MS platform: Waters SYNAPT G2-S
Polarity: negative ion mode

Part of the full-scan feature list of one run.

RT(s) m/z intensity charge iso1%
71 342.940 1.8e3 - -
71 375.091 2.4e2 - -
74 343.066 1.5e3 - -
74 168.030 1.4e3 - -
74 382.099 1.2e3 - -
74 323.037 1.1e3 - -
74 245.114 1.1e3 - -
74 266.979 9.1e2 - -
74 291.017 7.1e2 - -
74 314.939 5.2e2 - -
74 248.899 2.9e2 - -
79 234.002 1.8e3 - -
79 154.062 1.2e3 - -
79 365.048 1.1e3 - -
79 198.041 1.0e3 - -
79 257.078 1.0e3 - -
79 186.929 8.6e2 - -
79 127.051 8.6e2 - -
79 267.096 7.8e2 - -
79 260.883 5.9e2 - -
79 288.962 5.4e2 - -
79 101.941 3.0e2 - -
82 289.056 1.6e3 - -
82 203.003 5.4e2 - -
82 146.025 5.3e2 - -
82 254.916 4.5e2 - -
82 212.002 2.8e2 - -
87 259.996 3.6e2 - -
87 146.961 2.8e2 - -
91 103.040 1.6e3 - -
91 402.994 1.2e3 - -
91 108.045 1.2e3 - -
91 265.032 1.2e3 - -
91 135.031 6.5e2 - -
91 210.039 6.4e2 - -
91 112.985 5.0e2 - -
91 307.065 4.2e2 - -
91 160.999 3.9e2 - -
94 198.076 1.2e3 - -
94 317.050 1.2e3 - -
